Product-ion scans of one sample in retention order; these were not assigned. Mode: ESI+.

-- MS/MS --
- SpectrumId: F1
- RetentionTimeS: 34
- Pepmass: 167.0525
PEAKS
84.9604 (999)
102.9647 (288)
110.0605 (182)
120.9829 (303)
122.0194 (242)
124.0516 (613)
125.9878 (242)
126.0227 (159)
140.0717 (257)
142.0618 (341)
143.9972 (681)
162.0074 (416)

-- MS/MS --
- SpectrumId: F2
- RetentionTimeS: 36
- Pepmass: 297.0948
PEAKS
81.0441 (65)
89.0075 (34)
97.1014 (33)
104.1337 (34)
122.0709 (999)
123.0737 (84)
136.0763 (49)
136.1128 (59)
148.0453 (48)
152.0558 (89)
155.0623 (31)
155.9764 (29)
171.0898 (36)
172.0361 (32)
173.0894 (30)
174.1066 (31)
180.0593 (60)
188.1181 (70)
189.1168 (45)
193.0901 (30)
203.1289 (34)
204.1380 (30)
221.0871 (71)
233.1462 (36)
239.0389 (32)
269.1079 (56)
270.8862 (31)
281.1021 (39)

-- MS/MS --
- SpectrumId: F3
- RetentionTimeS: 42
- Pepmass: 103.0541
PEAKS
77.0389 (140)
103.0537 (999)

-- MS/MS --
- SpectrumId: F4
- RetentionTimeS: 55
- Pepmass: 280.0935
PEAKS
81.0227 (215)
83.0658 (229)
86.0606 (200)
135.0674 (215)
145.0148 (340)
163.0789 (237)
173.0812 (222)
179.0482 (222)
180.0608 (192)
183.0238 (185)
183.0538 (207)
190.0421 (259)
194.0465 (178)
207.0517 (400)
210.0684 (681)
219.0750 (192)
220.0771 (215)
231.0721 (185)
233.0708 (696)
247.0631 (237)
248.0988 (185)
248.1311 (363)
251.0768 (999)
251.1021 (711)
252.0784 (259)
261.0944 (215)
271.0116 (207)
280.0966 (784)

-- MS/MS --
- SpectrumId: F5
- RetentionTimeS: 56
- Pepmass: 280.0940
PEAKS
117.0347 (134)
132.0123 (143)
135.0663 (139)
145.0132 (124)
152.0396 (416)
163.0346 (115)
163.0621 (229)
175.0435 (167)
175.0732 (172)
183.0660 (201)
187.0900 (158)
195.0472 (134)
199.9599 (182)
202.0167 (143)
204.8894 (258)
207.0533 (210)
210.0711 (354)
220.0757 (263)
225.0729 (158)
233.0765 (201)
234.0727 (120)
240.0700 (129)
251.0942 (659)
252.0898 (253)
261.0841 (225)
263.0017 (153)
278.2018 (205)
280.0923 (999)

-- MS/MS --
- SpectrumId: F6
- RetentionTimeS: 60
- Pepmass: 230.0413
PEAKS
106.9725 (250)
112.0772 (177)
166.1117 (250)
183.1227 (153)
185.0140 (193)
185.1291 (177)
187.1289 (306)
188.0540 (153)
201.1237 (145)
230.0447 (999)

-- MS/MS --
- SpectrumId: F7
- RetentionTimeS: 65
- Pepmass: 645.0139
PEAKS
188.9015 (380)
231.0782 (320)
272.1417 (580)
298.0753 (520)
349.1644 (400)
355.2226 (679)
419.2243 (380)
422.1183 (500)
458.1526 (500)
467.1576 (599)
484.1315 (520)
530.0580 (999)
569.1369 (580)
582.0172 (660)
584.3623 (540)
594.1919 (679)
622.0325 (360)
638.9749 (400)
642.1868 (440)

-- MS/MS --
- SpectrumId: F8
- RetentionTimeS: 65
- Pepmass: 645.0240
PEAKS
282.9819 (185)
299.0684 (118)
303.0359 (170)
308.9118 (155)
350.2126 (155)
352.8190 (200)
393.9724 (237)
399.9671 (170)
404.0746 (141)
439.9219 (141)
441.0182 (304)
474.8612 (178)
488.1775 (126)
519.6895 (237)
558.0215 (126)
559.6921 (155)
589.0944 (163)
602.0339 (207)
605.6640 (118)
625.0377 (148)
637.9688 (170)
638.0184 (141)
642.1887 (274)
645.0191 (999)

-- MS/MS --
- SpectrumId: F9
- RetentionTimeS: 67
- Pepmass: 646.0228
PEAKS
81.0294 (119)
210.9732 (90)
239.0524 (56)
243.1387 (99)
280.3189 (158)
312.6850 (45)
342.7451 (65)
349.1700 (68)
370.0456 (48)
402.0986 (116)
413.8940 (45)
460.9680 (51)
500.9496 (82)
503.1404 (85)
511.9500 (48)
513.2349 (45)
522.8475 (68)
582.9661 (48)
587.2250 (62)
618.8088 (45)
643.9308 (59)
644.0112 (999)

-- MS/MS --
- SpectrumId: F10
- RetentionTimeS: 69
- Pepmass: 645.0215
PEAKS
149.9519 (949)
228.9055 (524)
261.0938 (675)
285.9915 (574)
383.4324 (699)
393.9748 (675)
398.9319 (874)
422.8765 (699)
457.7876 (500)
458.9117 (849)
508.0721 (600)
519.1940 (699)
538.4620 (724)
540.7940 (399)
542.7793 (675)
544.1323 (524)
554.2205 (624)
578.6517 (549)
581.1909 (999)
586.0688 (450)
638.0064 (749)
643.1162 (450)
643.2150 (399)

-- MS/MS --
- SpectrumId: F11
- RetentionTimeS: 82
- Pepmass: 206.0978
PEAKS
115.0528 (110)
118.0669 (99)
132.0797 (36)
142.0679 (59)
143.0716 (163)
144.0794 (209)
146.0578 (633)
150.1351 (54)
159.0925 (125)
159.1140 (54)
170.0655 (35)
173.0968 (79)
181.9750 (46)
188.0709 (999)
189.0727 (119)
204.0200 (38)
206.0982 (49)

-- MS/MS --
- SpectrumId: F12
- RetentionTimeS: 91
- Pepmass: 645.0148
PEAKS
110.9763 (612)
202.9606 (582)
223.0251 (567)
279.0993 (313)
287.0757 (403)
328.0294 (298)
331.0596 (343)
334.9638 (328)
384.0858 (373)
391.1096 (358)
409.1308 (373)
411.4763 (388)
412.7756 (283)
420.8742 (641)
438.9841 (343)
504.7925 (298)
538.9508 (403)
542.9492 (343)
593.8295 (328)
609.3124 (373)
630.1873 (403)
642.3833 (328)
645.0200 (999)

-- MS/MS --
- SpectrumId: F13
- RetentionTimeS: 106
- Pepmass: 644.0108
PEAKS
221.1249 (50)
237.0972 (58)
241.0839 (47)
266.9211 (60)
275.9980 (45)
297.1065 (80)
375.1353 (65)
381.1186 (52)
385.0679 (86)
455.9873 (60)
497.6796 (47)
499.9216 (43)
520.9587 (43)
556.0338 (65)
556.4418 (35)
569.7944 (37)
574.0118 (35)
575.5944 (43)
587.2231 (43)
599.1092 (37)
602.0394 (82)
603.0383 (50)
624.8611 (54)
640.1039 (80)
640.9909 (58)
644.0170 (999)

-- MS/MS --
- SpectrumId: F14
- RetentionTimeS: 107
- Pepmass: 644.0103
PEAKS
148.0833 (87)
163.0569 (67)
173.1528 (72)
206.0576 (72)
273.9084 (56)
282.9761 (54)
287.9688 (62)
300.9483 (59)
319.8167 (74)
348.1795 (108)
367.0019 (51)
416.1266 (59)
503.5169 (51)
529.2287 (62)
556.8793 (62)
564.6218 (59)
569.3196 (80)
579.9739 (56)
598.7391 (67)
602.0336 (123)
602.2898 (62)
602.9930 (69)
604.1224 (51)
609.0198 (67)
641.0002 (116)
641.2195 (56)
641.4636 (108)
644.0054 (999)

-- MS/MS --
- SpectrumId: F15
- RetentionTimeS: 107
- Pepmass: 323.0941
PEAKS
124.0344 (48)
145.0160 (73)
163.0251 (216)
178.0430 (50)
181.0309 (66)
183.9890 (50)
184.0736 (62)
189.0497 (73)
191.0258 (60)
205.1010 (56)
207.0541 (316)
225.0668 (143)
232.9971 (66)
233.0714 (121)
235.0743 (44)
240.0815 (56)
247.0113 (64)
251.0785 (165)
256.9944 (81)
263.0717 (48)
265.0845 (56)
277.0920 (999)
278.0993 (179)
279.1050 (89)
283.0531 (44)
295.1043 (391)
321.1472 (62)
321.2231 (56)

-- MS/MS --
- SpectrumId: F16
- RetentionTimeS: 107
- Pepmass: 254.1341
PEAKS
87.0423 (40)
89.0593 (489)
103.0376 (367)
119.0721 (22)
121.0870 (47)
131.0681 (65)
133.0849 (654)
134.0860 (28)
151.0978 (39)
177.1151 (107)
195.1231 (49)
207.1209 (135)
219.1438 (21)
221.1413 (49)
235.1187 (68)
239.1488 (999)

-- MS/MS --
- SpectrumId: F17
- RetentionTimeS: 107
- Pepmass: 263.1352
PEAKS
76.1068 (30)
100.0757 (21)
149.0347 (22)
172.0384 (30)
203.0008 (25)
215.0577 (22)
216.1165 (21)
241.0216 (24)
253.1269 (38)
261.1298 (999)
261.1846 (22)
263.1357 (238)

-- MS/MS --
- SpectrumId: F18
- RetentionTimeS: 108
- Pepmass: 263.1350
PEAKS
106.0629 (23)
192.0338 (21)
261.1302 (999)
263.1359 (253)

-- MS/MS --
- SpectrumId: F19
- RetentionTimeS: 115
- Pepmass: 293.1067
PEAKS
86.0942 (110)
128.1029 (67)
146.0698 (75)
164.9816 (58)
166.0307 (52)
179.0939 (70)
197.0508 (90)
204.0543 (70)
217.0571 (78)
219.0667 (55)
225.0549 (99)
230.0666 (75)
233.0758 (113)
243.0858 (93)
247.0678 (84)
250.0347 (87)
252.0827 (67)
261.0830 (134)
262.0869 (386)
263.0217 (55)
263.0949 (398)
264.0995 (67)
268.9509 (52)
275.1046 (73)
283.1295 (87)
287.0188 (55)
291.1457 (81)
293.1060 (999)

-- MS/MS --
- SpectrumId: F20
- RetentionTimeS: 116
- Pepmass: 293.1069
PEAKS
96.0453 (68)
116.0744 (72)
130.0896 (45)
132.0820 (43)
152.1102 (108)
155.0904 (43)
162.0888 (47)
180.0598 (54)
203.0213 (54)
206.0432 (45)
213.9616 (54)
217.1251 (47)
221.1102 (59)
222.0739 (70)
226.0425 (47)
231.0569 (47)
235.0529 (50)
235.0851 (49)
242.1318 (59)
247.0685 (56)
252.0796 (101)
255.0458 (56)
262.0872 (239)
263.0945 (264)
274.1433 (45)
286.1296 (52)
291.1140 (45)
293.1058 (999)

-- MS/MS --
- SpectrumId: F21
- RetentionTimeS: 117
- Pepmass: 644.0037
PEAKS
163.0714 (93)
171.9167 (53)
268.9773 (111)
295.0622 (74)
310.9615 (74)
380.1426 (74)
381.0814 (61)
387.1572 (45)
424.9124 (87)
474.5598 (66)
477.1817 (61)
478.8726 (56)
509.1237 (61)
523.1470 (72)
538.6135 (56)
538.9017 (58)
548.4756 (50)
552.9735 (74)
559.1267 (90)
597.5562 (72)
603.0184 (48)
608.1189 (72)
617.0547 (53)
624.2070 (74)
626.1869 (64)
641.0079 (74)
641.9767 (53)
644.0115 (999)

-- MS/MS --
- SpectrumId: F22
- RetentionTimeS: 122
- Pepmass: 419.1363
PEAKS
122.0717 (151)
123.0784 (98)
129.0701 (87)
139.1057 (142)
167.0885 (106)
170.0776 (67)
177.0653 (73)
179.0223 (87)
179.0859 (126)
179.9945 (73)
194.0681 (70)
203.0838 (81)
238.1140 (67)
253.0346 (95)
253.0942 (75)
256.0572 (67)
288.1148 (73)
289.0323 (73)
294.1282 (100)
303.1306 (84)
331.2135 (67)
339.0949 (106)
356.0916 (73)
365.0158 (89)
376.1787 (64)
378.1403 (67)
417.1299 (137)
419.1386 (999)

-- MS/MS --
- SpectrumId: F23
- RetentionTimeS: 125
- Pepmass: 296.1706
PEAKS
82.0690 (105)
89.0607 (95)
102.0567 (82)
103.0409 (115)
107.0820 (88)
119.0510 (111)
132.0984 (75)
136.0755 (999)
148.0381 (62)
151.0981 (69)
153.1186 (88)
154.9982 (118)
162.0051 (82)
167.9294 (75)
177.0951 (85)
212.0385 (75)
215.1146 (69)
226.0877 (118)
232.9265 (69)
236.1157 (92)
244.7927 (102)
246.1283 (111)
248.0745 (72)
249.1471 (92)
250.0994 (72)
251.0541 (98)
256.1259 (85)
263.1415 (69)

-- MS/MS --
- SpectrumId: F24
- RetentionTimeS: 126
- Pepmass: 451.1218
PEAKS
121.0650 (76)
140.0642 (64)
188.1099 (59)
195.0757 (123)
213.1212 (92)
227.1356 (70)
232.1237 (98)
237.0698 (64)
243.1054 (98)
265.1148 (59)
285.1357 (67)
287.1585 (76)
307.0570 (70)
322.1256 (95)
340.2281 (59)
367.0798 (87)
371.1590 (126)
392.0916 (104)
392.2405 (104)
400.2237 (78)
404.1062 (90)
411.1315 (67)
416.1532 (62)
448.1563 (62)
448.2650 (62)
449.1460 (134)
449.1910 (123)
451.1183 (999)

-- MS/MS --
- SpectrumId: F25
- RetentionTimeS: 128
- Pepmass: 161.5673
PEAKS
91.0572 (142)
100.9890 (85)
104.0083 (81)
113.0381 (461)
117.0360 (200)
117.9842 (154)
118.0406 (85)
118.9885 (127)
126.0444 (672)
132.9589 (88)
135.0473 (269)
138.9735 (131)
138.9940 (65)
139.0523 (999)
145.0186 (111)
148.0391 (134)
148.0593 (607)

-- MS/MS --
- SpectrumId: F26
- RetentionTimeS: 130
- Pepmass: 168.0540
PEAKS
84.9584 (251)
102.9709 (54)
109.0615 (83)
117.0368 (83)
122.0392 (108)
123.0455 (60)
125.9818 (105)
126.0483 (220)
131.0925 (111)
133.0370 (143)
139.0514 (245)
142.0364 (70)
143.9957 (248)
148.0633 (92)
149.0125 (57)
163.0283 (70)
168.0534 (999)

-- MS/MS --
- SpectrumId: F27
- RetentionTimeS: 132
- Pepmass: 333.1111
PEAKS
120.0819 (100)
128.1119 (91)
132.0719 (91)
141.0647 (66)
142.0827 (108)
157.0656 (91)
186.1239 (77)
187.1423 (86)
215.1416 (86)
222.1014 (74)
228.0637 (74)
249.1160 (134)
252.0424 (91)
253.1049 (80)
268.0342 (68)
268.1365 (68)
272.1119 (68)
273.0957 (94)
273.1186 (94)
275.1122 (128)
276.1064 (71)
280.1213 (71)
286.0574 (71)
291.2193 (117)
294.1048 (68)
315.1617 (106)
316.0704 (74)
333.1141 (999)

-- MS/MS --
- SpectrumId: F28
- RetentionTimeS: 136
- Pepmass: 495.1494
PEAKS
84.0445 (37)
107.0441 (37)
149.0711 (47)
152.1053 (40)
186.0866 (56)
191.0771 (42)
195.0640 (72)
214.1173 (49)
228.9109 (40)
240.1235 (37)
254.0772 (50)
257.1529 (38)
277.1191 (41)
278.1078 (37)
283.1170 (71)
335.1582 (72)
360.1123 (44)
375.1968 (82)
379.0098 (41)
393.2140 (58)
415.1916 (47)
435.1605 (37)
435.1956 (49)
462.1461 (42)
471.1745 (38)
476.1570 (44)
493.2071 (72)
495.1496 (999)

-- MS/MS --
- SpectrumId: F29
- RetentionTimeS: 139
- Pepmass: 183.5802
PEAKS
100.0318 (50)
100.9884 (26)
126.0419 (54)
131.9742 (32)
135.0485 (82)
135.9576 (35)
139.0519 (379)
139.1088 (32)
139.1788 (33)
141.9606 (62)
145.0179 (56)
148.0575 (151)
149.0568 (33)
152.1706 (53)
156.1391 (27)
159.9650 (31)
161.0655 (999)
163.0246 (84)
174.0660 (40)
177.9832 (47)
181.0393 (135)

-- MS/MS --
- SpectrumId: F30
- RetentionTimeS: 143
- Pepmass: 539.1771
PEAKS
133.0855 (69)
156.9803 (62)
184.1349 (50)
187.1115 (50)
205.1270 (56)
213.0367 (62)
228.1021 (64)
244.0930 (52)
252.1423 (62)
265.1183 (50)
285.1234 (112)
292.0860 (73)
351.2136 (64)
373.1164 (56)
377.1527 (64)
419.2229 (200)
420.1968 (50)
432.1318 (58)
436.2456 (75)
439.1958 (58)
439.2407 (106)
455.0114 (50)
474.0740 (67)
481.1298 (58)
535.2435 (58)
537.2982 (54)
537.3408 (71)
539.1734 (999)

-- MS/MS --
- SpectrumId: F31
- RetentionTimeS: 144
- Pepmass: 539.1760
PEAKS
191.0166 (39)
212.0676 (40)
228.0968 (45)
237.0679 (39)
243.0963 (54)
245.1458 (39)
273.0774 (55)
286.1406 (42)
297.1048 (40)
299.1085 (39)
365.1201 (47)
374.0434 (55)
419.2263 (117)
422.2315 (45)
428.6914 (62)
428.9821 (40)
437.2371 (130)
440.6513 (47)
475.0804 (53)
486.1869 (54)
495.1919 (42)
498.4940 (45)
523.2318 (40)
523.2575 (51)
536.2540 (69)
537.2097 (54)
537.2477 (50)
539.1774 (999)

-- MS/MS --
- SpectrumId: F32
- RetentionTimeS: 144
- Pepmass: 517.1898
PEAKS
121.1512 (67)
162.9231 (78)
183.0997 (72)
213.0554 (59)
217.0427 (61)
219.0707 (63)
230.0746 (70)
237.0094 (89)
241.0981 (61)
263.0947 (70)
264.0357 (110)
314.0888 (65)
366.0988 (59)
367.0163 (65)
373.9954 (72)
399.1160 (67)
399.1837 (65)
401.1414 (70)
403.9315 (107)
437.2365 (999)
438.2404 (112)
439.2364 (116)
458.5570 (59)
485.1978 (76)
486.7361 (80)
500.1878 (61)
514.2744 (82)
515.2088 (107)

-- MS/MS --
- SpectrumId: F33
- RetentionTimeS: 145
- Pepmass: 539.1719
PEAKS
89.0680 (62)
104.0544 (47)
121.1014 (49)
128.0737 (62)
129.1009 (55)
153.0324 (57)
205.0708 (50)
213.1233 (83)
243.0347 (52)
243.0940 (110)
245.0803 (57)
249.1635 (60)
311.2048 (45)
331.1798 (50)
373.1302 (52)
376.1827 (45)
376.9208 (58)
386.0581 (45)
415.9685 (55)
419.2247 (141)
437.2401 (87)
439.2505 (60)
440.2376 (62)
464.7399 (62)
468.0554 (73)
495.3346 (45)
523.2390 (70)
539.1762 (999)

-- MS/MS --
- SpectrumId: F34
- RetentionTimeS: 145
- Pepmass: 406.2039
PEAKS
84.0814 (50)
86.0973 (52)
155.0591 (85)
168.0052 (47)
172.0378 (56)
176.0670 (58)
195.0073 (56)
211.0363 (43)
225.0421 (56)
225.1231 (64)
228.9800 (54)
232.1050 (43)
243.0941 (62)
243.1630 (52)
253.0964 (66)
255.0513 (93)
262.0765 (62)
301.1129 (76)
304.1624 (62)
326.1012 (87)
328.0992 (72)
351.2162 (74)
368.1229 (54)
392.1453 (68)
394.2233 (70)
404.1751 (68)
404.2144 (47)
406.1996 (999)

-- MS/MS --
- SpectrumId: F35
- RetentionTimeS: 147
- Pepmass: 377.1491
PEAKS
99.0434 (42)
118.0828 (22)
144.0978 (19)
146.0901 (15)
161.0435 (15)
171.0755 (20)
172.0865 (90)
175.1955 (21)
184.0912 (18)
190.0981 (20)
197.0140 (17)
198.0556 (28)
200.0812 (32)
213.0860 (21)
216.0779 (62)
237.1545 (18)
242.7510 (21)
243.0886 (462)
244.0851 (23)
275.0620 (18)
300.1220 (26)
329.8244 (20)
344.6821 (17)
345.0114 (17)
350.6687 (17)
352.6635 (17)
359.1307 (21)
377.1471 (999)

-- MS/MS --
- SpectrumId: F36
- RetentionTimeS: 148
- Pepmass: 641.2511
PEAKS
89.0589 (256)
133.0852 (215)
134.0904 (29)
156.0116 (83)
177.1121 (88)
271.0325 (127)
371.2260 (999)
372.2299 (206)
373.2306 (30)

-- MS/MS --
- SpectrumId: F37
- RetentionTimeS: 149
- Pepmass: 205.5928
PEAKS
103.9222 (31)
117.0362 (49)
119.0008 (53)
123.0438 (35)
126.0424 (143)
129.0568 (41)
133.0052 (38)
136.0380 (39)
139.0509 (195)
144.9589 (49)
145.0194 (290)
148.0539 (64)
148.0872 (41)
150.0267 (37)
154.9910 (32)
160.0567 (35)
161.0662 (858)
162.0624 (47)
163.0254 (118)
180.9864 (39)
181.0359 (43)
182.0061 (49)
183.0788 (999)
184.0829 (75)
186.0600 (50)
188.9578 (34)
189.0353 (84)
192.0121 (47)

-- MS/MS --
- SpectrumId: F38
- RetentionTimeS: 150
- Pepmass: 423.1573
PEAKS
112.0739 (32)
121.0677 (31)
138.0768 (32)
163.0769 (29)
165.0530 (27)
181.0382 (36)
233.0677 (43)
239.0802 (26)
239.1395 (30)
251.0841 (45)
265.0950 (43)
274.2490 (49)
277.1014 (30)
305.1636 (57)
321.1195 (51)
326.9799 (32)
329.1790 (46)
335.1494 (56)
345.1035 (29)
363.1649 (175)
364.1538 (27)
365.1471 (35)
389.2385 (32)
392.4207 (30)
405.6753 (27)
419.0760 (30)
421.1691 (999)
423.1586 (727)

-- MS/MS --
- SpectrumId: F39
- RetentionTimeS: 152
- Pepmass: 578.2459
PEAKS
122.0619 (87)
134.9807 (87)
176.0973 (60)
178.0571 (64)
196.1373 (71)
206.0665 (62)
225.0621 (62)
231.1277 (109)
313.1129 (56)
324.0977 (58)
337.1452 (56)
357.1253 (62)
363.1459 (60)
365.0974 (83)
365.1470 (68)
368.0361 (62)
435.1508 (56)
439.1343 (70)
463.9395 (58)
481.2617 (999)
481.8325 (66)
482.2685 (122)
484.9859 (68)
497.2512 (58)
519.1463 (56)
556.1737 (75)
562.2145 (56)
568.7311 (68)

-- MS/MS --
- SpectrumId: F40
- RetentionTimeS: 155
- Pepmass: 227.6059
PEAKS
111.0434 (37)
116.0291 (33)
122.0637 (40)
124.9896 (77)
126.0447 (100)
127.9920 (37)
139.0505 (186)
145.0173 (197)
148.0621 (49)
159.0610 (33)
160.0581 (53)
161.0353 (34)
161.0674 (442)
162.0669 (38)
163.0281 (370)
180.1076 (86)
181.0366 (197)
183.0777 (396)
187.0248 (43)
189.0461 (150)
193.1009 (33)
196.0847 (72)
205.0909 (999)
206.0911 (56)
207.0542 (366)
218.1122 (39)
224.2544 (46)
225.0710 (41)

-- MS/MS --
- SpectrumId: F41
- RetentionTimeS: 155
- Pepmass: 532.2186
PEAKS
133.0852 (107)
192.1083 (48)
231.0516 (91)
238.0939 (57)
243.0613 (54)
249.0496 (83)
253.0801 (64)
262.0822 (75)
266.3165 (54)
273.0619 (54)
275.0889 (98)
277.0681 (54)
297.1121 (107)
313.7301 (57)
322.6867 (51)
324.0931 (80)
325.1044 (97)
342.1056 (57)
351.4212 (54)
352.0879 (53)
413.1271 (71)
415.2450 (147)
416.2581 (53)
458.1083 (50)
473.1472 (796)
474.1452 (206)
478.1604 (58)
532.2192 (999)

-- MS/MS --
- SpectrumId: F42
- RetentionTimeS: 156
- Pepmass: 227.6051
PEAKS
81.0736 (96)
89.0640 (163)
118.0535 (125)
130.0449 (102)
131.0872 (90)
133.0265 (96)
139.0527 (425)
142.0105 (84)
145.0197 (361)
160.0561 (286)
161.0636 (999)
163.0256 (367)
163.1150 (96)
169.0979 (108)
174.0728 (201)
177.0354 (82)
181.0360 (178)
182.0762 (82)
183.0781 (959)
189.0445 (288)
191.0637 (87)
196.0967 (82)
203.1352 (102)
205.0926 (964)
207.0543 (469)
209.0566 (105)
218.0936 (111)
225.0662 (122)

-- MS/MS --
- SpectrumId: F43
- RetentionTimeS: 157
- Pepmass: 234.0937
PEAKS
88.9890 (56)
107.0555 (46)
117.9357 (56)
132.0319 (56)
139.0539 (70)
145.0137 (35)
147.0356 (57)
152.0593 (117)
154.9913 (86)
159.0532 (54)
160.0282 (51)
161.0619 (168)
177.0636 (67)
181.0382 (83)
182.0586 (51)
183.0774 (219)
185.1805 (51)
188.9638 (40)
196.0919 (69)
197.1696 (56)
206.0735 (37)
207.0521 (61)
208.0535 (48)
209.0496 (41)
210.9339 (53)
220.0505 (61)
222.0748 (48)
234.0937 (999)

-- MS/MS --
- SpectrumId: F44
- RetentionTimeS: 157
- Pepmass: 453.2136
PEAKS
393.2089 (124)
394.2126 (23)
451.2142 (999)
453.2151 (79)

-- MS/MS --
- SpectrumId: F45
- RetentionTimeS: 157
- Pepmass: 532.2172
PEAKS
181.0238 (52)
202.0705 (47)
231.0627 (96)
254.0933 (52)
258.0906 (51)
260.0656 (71)
261.0708 (67)
265.0866 (56)
275.0914 (82)
279.0603 (47)
283.0578 (46)
284.1316 (50)
293.0782 (113)
294.0514 (79)
297.1258 (58)
299.1243 (48)
309.0841 (75)
312.0677 (48)
327.0804 (74)
342.1124 (71)
375.8966 (56)
427.1393 (68)
469.9952 (56)
473.1422 (826)
474.1437 (271)
475.1633 (98)
530.2630 (63)
532.2178 (999)

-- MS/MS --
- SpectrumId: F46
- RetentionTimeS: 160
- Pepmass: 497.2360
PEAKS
110.0723 (11)
173.0916 (11)
175.0964 (10)
193.1063 (11)
195.1292 (14)
201.0682 (11)
213.1142 (11)
215.0889 (11)
219.1142 (11)
228.1718 (13)
230.0712 (16)
237.0160 (11)
237.1317 (13)
263.1300 (12)
276.9869 (11)
293.0965 (15)
318.9594 (13)
322.1587 (11)
325.0755 (13)
330.1708 (12)
333.1039 (11)
396.1991 (11)
455.1958 (12)
473.0534 (10)
479.1624 (11)
494.2667 (13)
495.2354 (38)
497.2355 (999)

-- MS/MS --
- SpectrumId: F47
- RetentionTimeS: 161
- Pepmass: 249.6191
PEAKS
89.0603 (90)
130.0464 (29)
139.0523 (80)
145.0171 (256)
152.0597 (53)
161.0112 (39)
161.0647 (228)
163.0302 (249)
168.0495 (25)
174.0723 (46)
181.0373 (53)
183.0763 (105)
189.0441 (249)
190.0446 (34)
196.0828 (39)
199.0485 (25)
201.0428 (34)
201.8537 (27)
205.0927 (326)
207.0540 (328)
213.0993 (27)
218.0996 (95)
220.0758 (25)
225.0661 (118)
227.1040 (999)
231.0549 (38)
233.0684 (277)
234.0748 (25)

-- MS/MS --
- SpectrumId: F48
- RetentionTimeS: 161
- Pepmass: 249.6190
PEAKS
113.8603 (41)
119.0027 (70)
126.0436 (52)
139.0539 (99)
143.0006 (55)
145.0175 (260)
160.0618 (43)
161.0650 (661)
163.0287 (220)
174.0738 (119)
180.9899 (34)
181.0369 (185)
183.0759 (125)
189.0447 (252)
196.0861 (153)
205.0357 (57)
205.0919 (395)
206.0922 (44)
207.0529 (786)
208.0577 (50)
215.0555 (37)
218.0989 (78)
225.0644 (45)
226.1041 (72)
227.1038 (999)
228.1092 (39)
231.0529 (38)
233.0714 (424)

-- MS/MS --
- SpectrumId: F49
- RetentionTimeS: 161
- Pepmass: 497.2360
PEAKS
94.0596 (9)
125.0599 (9)
175.0795 (20)
175.1492 (10)
178.1143 (10)
191.0262 (12)
202.0927 (12)
241.0392 (14)
246.0804 (10)
258.1123 (12)
294.7394 (13)
297.1222 (14)
312.1513 (9)
314.2061 (10)
319.1483 (10)
321.0446 (10)
341.3416 (17)
356.1524 (9)
390.2034 (11)
437.2351 (20)
438.2458 (15)
467.1957 (10)
470.8577 (11)
481.2710 (10)
491.7922 (10)
494.9768 (11)
495.2435 (327)
497.2366 (999)

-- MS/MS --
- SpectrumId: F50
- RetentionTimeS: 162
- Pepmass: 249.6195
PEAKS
100.9912 (146)
117.0401 (70)
126.0438 (207)
130.0474 (109)
139.0361 (72)
139.0571 (225)
145.0176 (68)
146.0185 (72)
148.0573 (60)
152.0689 (68)
159.0332 (116)
160.0581 (61)
161.0643 (507)
163.0282 (274)
174.0742 (256)
181.0367 (158)
183.0807 (253)
189.0438 (439)
192.0618 (61)
196.0888 (140)
205.0933 (778)
207.0542 (859)
209.0591 (68)
218.0994 (107)
218.8955 (67)
225.0612 (79)
227.1037 (999)
233.0729 (458)

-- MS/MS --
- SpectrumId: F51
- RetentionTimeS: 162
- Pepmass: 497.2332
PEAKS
437.2359 (119)
495.2416 (999)
497.2377 (272)

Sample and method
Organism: Homo sapiens
Mass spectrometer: maXis
Study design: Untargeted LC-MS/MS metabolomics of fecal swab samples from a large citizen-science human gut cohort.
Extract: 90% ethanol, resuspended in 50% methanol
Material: feces
Study: AmericanGut3K dataset
Accession: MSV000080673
